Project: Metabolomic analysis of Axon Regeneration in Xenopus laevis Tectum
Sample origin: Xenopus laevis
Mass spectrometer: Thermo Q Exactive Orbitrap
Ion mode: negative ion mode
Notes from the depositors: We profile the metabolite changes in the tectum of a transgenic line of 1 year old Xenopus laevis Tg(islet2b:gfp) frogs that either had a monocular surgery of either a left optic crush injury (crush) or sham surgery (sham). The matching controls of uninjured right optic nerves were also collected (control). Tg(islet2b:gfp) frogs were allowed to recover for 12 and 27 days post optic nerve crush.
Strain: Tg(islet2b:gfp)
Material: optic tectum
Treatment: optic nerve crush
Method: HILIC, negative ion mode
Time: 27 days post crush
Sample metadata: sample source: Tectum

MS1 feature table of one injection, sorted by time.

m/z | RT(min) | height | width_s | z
174.864 | 1.11 | 4.9e3 | 6 | -
108.934 | 1.11 | 4.4e3 | 4 | -
145.941 | 1.11 | 4.4e3 | 3 | -
159.878 | 1.11 | 4.3e3 | 7 | -
156.056 | 1.11 | 4.1e3 | 5 | -
236.096 | 1.11 | 3.8e3 | 5 | -
127.896 | 1.11 | 3.4e3 | 8 | -
316.727 | 1.11 | 3.3e3 | 6 | -
117.018 | 1.11 | 3.0e3 | 17 | -
236.759 | 1.11 | 2.8e3 | 12 | -
338.859 | 1.11 | 2.6e3 | 6 | -
257.919 | 1.11 | 2.6e3 | 19 | -
321.103 | 1.11 | 2.4e3 | 9 | -
119.946 | 1.11 | 2.3e3 | 12 | -
316.875 | 1.11 | 2.1e3 | 18 | -
144.923 | 1.11 | 1.9e3 | 7 | -
180.972 | 1.18 | 3.6e4 | 4 | -
421.227 | 1.18 | 3.1e4 | 4 | -
93.007 | 1.18 | 2.9e4 | 3 | -
128.959 | 1.18 | 2.8e4 | 4 | -
107.993 | 1.18 | 2.5e4 | 8 | -
123.901 | 1.18 | 2.3e4 | 8 | -
381.160 | 1.18 | 1.6e4 | 5 | -
256.050 | 1.18 | 1.1e4 | 4 | -
196.947 | 1.18 | 1.0e4 | 4 | -
138.005 | 1.18 | 9.5e3 | 5 | -
98.906 | 1.18 | 9.5e3 | 9 | -
384.936 | 1.18 | 6.6e3 | 12 | -
188.933 | 1.18 | 6.4e3 | 6 | -
214.880 | 1.18 | 5.9e3 | 5 | -
104.953 | 1.18 | 5.5e3 | 10 | -
326.830 | 1.18 | 5.5e3 | 9 | -
332.922 | 1.18 | 5.3e3 | 5 | -
325.185 | 1.18 | 5.1e3 | 6 | -
170.944 | 1.18 | 5.1e3 | 13 | -
92.927 | 1.18 | 4.8e3 | 5 | -
168.875 | 1.18 | 3.9e3 | 9 | -
267.953 | 1.18 | 3.9e3 | 6 | -
335.862 | 1.18 | 3.2e3 | 9 | -
187.862 | 1.18 | 3.0e3 | 4 | -
118.930 | 1.18 | 3.0e3 | 16 | -
245.853 | 1.18 | 2.8e3 | 7 | -
116.927 | 1.18 | 2.4e3 | 13 | -
105.018 | 1.18 | 2.4e3 | 10 | -
146.965 | 1.18 | 2.3e3 | 7 | -
182.810 | 1.18 | 2.1e3 | 7 | -
339.200 | 1.18 | 1.9e3 | 4 | -
68.994 | 1.27 | 1.8e4 | 4 | -
181.860 | 1.27 | 6.1e3 | 13 | -
100.903 | 1.27 | 3.1e3 | 5 | -
198.850 | 1.27 | 1.9e3 | 21 | -
307.961 | 1.29 | 3.2e4 | 4 | -
158.846 | 1.29 | 2.9e4 | 4 | -
177.865 | 1.29 | 2.3e4 | 21 | -
128.959 | 1.29 | 2.3e4 | 4 | -
193.815 | 1.29 | 1.9e4 | 5 | -
159.869 | 1.29 | 1.9e4 | 8 | -
194.988 | 1.29 | 1.2e4 | 36 | -
236.087 | 1.29 | 1.2e4 | 4 | -
257.819 | 1.29 | 9.6e3 | 4 | -
255.822 | 1.29 | 9.5e3 | 4 | -
163.839 | 1.29 | 8.8e3 | 4 | -
191.855 | 1.29 | 8.6e3 | 4 | -
235.926 | 1.29 | 8.1e3 | 4 | -
186.001 | 1.29 | 7.7e3 | 4 | -
129.975 | 1.29 | 7.4e3 | 5 | -
169.873 | 1.29 | 6.2e3 | 10 | -
222.080 | 1.29 | 4.8e3 | 5 | -
127.896 | 1.29 | 3.7e3 | 8 | -
245.947 | 1.29 | 2.7e3 | 4 | -
197.802 | 1.29 | 2.2e3 | 15 | -
315.805 | 1.29 | 2.0e3 | 25 | -
87.717 | 1.29 | 1.9e3 | 49 | -
158.870 | 1.30 | 7.2e3 | 24 | -
87.714 | 1.30 | 2.6e3 | 13 | -
237.795 | 1.32 | 1.9e3 | 5 | -
312.732 | 1.34 | 9.1e3 | 8 | -
181.860 | 1.34 | 5.9e3 | 12 | -
125.898 | 1.34 | 5.8e3 | 9 | -
353.076 | 1.34 | 2.4e3 | 28 | -
87.714 | 1.34 | 2.0e3 | 19 | -
193.815 | 1.36 | 1.2e4 | 6 | -
252.109 | 1.36 | 1.9e3 | 8 | -
87.716 | 1.37 | 1.9e3 | 23 | -
167.836 | 1.43 | 2.3e4 | 21 | -
158.846 | 1.44 | 4.5e4 | 4 | -
128.959 | 1.44 | 3.9e4 | 4 | -
421.227 | 1.44 | 3.8e4 | 4 | -
172.867 | 1.44 | 3.6e4 | 4 | -
123.901 | 1.44 | 3.5e4 | 5 | -
142.896 | 1.44 | 2.9e4 | 10 | -
248.961 | 1.44 | 2.9e4 | 4 | -
381.161 | 1.44 | 2.7e4 | 4 | 1
193.815 | 1.44 | 2.7e4 | 4 | -
146.938 | 1.44 | 2.6e4 | 4 | -
148.007 | 1.44 | 2.5e4 | 4 | -
186.103 | 1.44 | 2.3e4 | 4 | -
178.815 | 1.44 | 2.3e4 | 4 | -
214.135 | 1.44 | 2.3e4 | 4 | 1
189.931 | 1.44 | 2.0e4 | 4 | -
191.000 | 1.44 | 1.9e4 | 5 | -
257.819 | 1.44 | 1.9e4 | 4 | -
176.817 | 1.44 | 1.8e4 | 4 | -
200.119 | 1.44 | 1.7e4 | 4 | -
138.005 | 1.44 | 1.6e4 | 4 | -
309.959 | 1.44 | 1.6e4 | 4 | -
191.855 | 1.44 | 1.5e4 | 4 | -
316.948 | 1.44 | 1.5e4 | 4 | -
182.896 | 1.44 | 1.5e4 | 4 | -
126.880 | 1.44 | 1.4e4 | 4 | -
255.822 | 1.44 | 1.4e4 | 4 | -
198.808 | 1.44 | 1.4e4 | 5 | -
258.916 | 1.44 | 1.3e4 | 4 | -
173.084 | 1.44 | 1.3e4 | 4 | -
231.932 | 1.44 | 1.3e4 | 4 | -
235.926 | 1.44 | 1.2e4 | 4 | -
144.893 | 1.44 | 1.2e4 | 6 | -
232.764 | 1.44 | 1.1e4 | 4 | -
230.766 | 1.44 | 1.1e4 | 4 | -
224.803 | 1.44 | 1.0e4 | 4 | -
214.880 | 1.44 | 1.0e4 | 4 | -
196.947 | 1.44 | 9.8e3 | 4 | -
186.001 | 1.44 | 9.4e3 | 4 | -
264.935 | 1.44 | 8.5e3 | 5 | -
112.987 | 1.44 | 8.2e3 | 8 | 1
192.928 | 1.44 | 8.1e3 | 4 | -
185.865 | 1.44 | 8.0e3 | 4 | -
112.982 | 1.44 | 7.9e3 | 12 | -
188.933 | 1.44 | 7.7e3 | 5 | -
102.956 | 1.44 | 7.6e3 | 7 | -
332.922 | 1.44 | 7.3e3 | 6 | -
222.080 | 1.44 | 6.6e3 | 4 | -
234.761 | 1.44 | 6.5e3 | 4 | -
197.889 | 1.44 | 6.4e3 | 4 | -
384.936 | 1.44 | 6.4e3 | 7 | -
325.185 | 1.44 | 6.1e3 | 4 | -
128.877 | 1.44 | 6.1e3 | 4 | -
108.935 | 1.44 | 5.8e3 | 4 | -
258.047 | 1.44 | 5.5e3 | 7 | -
119.946 | 1.44 | 5.5e3 | 7 | -
336.859 | 1.44 | 5.4e3 | 3 | -
326.830 | 1.44 | 5.4e3 | 3 | -
156.056 | 1.44 | 5.3e3 | 7 | -
238.858 | 1.44 | 5.3e3 | 4 | -
169.873 | 1.44 | 5.1e3 | 5 | -
181.899 | 1.44 | 5.1e3 | 7 | -
226.802 | 1.44 | 5.1e3 | 6 | -
316.801 | 1.44 | 4.8e3 | 4 | -
225.897 | 1.44 | 4.7e3 | 4 | -
171.870 | 1.44 | 4.5e3 | 5 | -
118.930 | 1.44 | 4.2e3 | 5 | -
321.103 | 1.44 | 3.8e3 | 5 | -
168.875 | 1.44 | 3.7e3 | 6 | -
110.933 | 1.44 | 3.6e3 | 6 | -
141.867 | 1.44 | 3.5e3 | 5 | -
240.855 | 1.44 | 3.5e3 | 4 | -
325.834 | 1.44 | 3.4e3 | 3 | -
154.923 | 1.44 | 3.2e3 | 4 | -
269.746 | 1.44 | 3.1e3 | 6 | -
279.056 | 1.44 | 2.9e3 | 5 | -
222.811 | 1.44 | 2.7e3 | 4 | -
116.927 | 1.44 | 2.4e3 | 5 | -
400.910 | 1.44 | 2.3e3 | 6 | -
231.071 | 1.44 | 2.2e3 | 20 | -
337.081 | 1.44 | 1.8e3 | 27 | -
352.073 | 1.46 | 1.9e4 | 4 | -
148.952 | 1.46 | 1.0e4 | 3 | -
84.989 | 1.46 | 9.2e3 | 4 | -
277.131 | 1.46 | 3.3e3 | 19 | -
308.770 | 1.46 | 2.7e3 | 19 | -
265.750 | 1.46 | 1.9e3 | 6 | -
87.717 | 1.53 | 2.0e3 | 12 | -
107.993 | 1.55 | 2.4e4 | 8 | -
181.860 | 1.55 | 7.3e3 | 18 | -
92.927 | 1.55 | 4.4e3 | 6 | -
789.443 | 1.55 | 2.6e3 | 6 | -
87.714 | 1.55 | 2.1e3 | 5 | -
132.851 | 1.55 | 2.0e3 | 15 | -
139.001 | 1.56 | 4.3e4 | 9 | -
128.959 | 1.56 | 2.5e4 | 4 | -
167.836 | 1.56 | 2.4e4 | 12 | -
123.901 | 1.56 | 2.2e4 | 12 | -
68.994 | 1.56 | 2.0e4 | 12 | -
248.961 | 1.56 | 1.9e4 | 10 | -
135.970 | 1.56 | 1.6e4 | 10 | -
189.931 | 1.56 | 1.4e4 | 9 | -
235.926 | 1.56 | 1.1e4 | 10 | -
191.855 | 1.56 | 9.8e3 | 9 | -
179.902 | 1.56 | 8.9e3 | 10 | -
248.887 | 1.56 | 8.7e3 | 13 | -
126.880 | 1.56 | 8.5e3 | 12 | -
152.925 | 1.56 | 6.0e3 | 10 | -
234.762 | 1.56 | 5.2e3 | 9 | -
326.830 | 1.56 | 4.9e3 | 10 | -
169.873 | 1.56 | 4.8e3 | 12 | -
217.865 | 1.56 | 4.3e3 | 14 | -
207.918 | 1.56 | 4.0e3 | 12 | -
250.884 | 1.56 | 3.7e3 | 12 | -
194.924 | 1.56 | 3.6e3 | 5 | -
240.855 | 1.56 | 3.1e3 | 10 | -
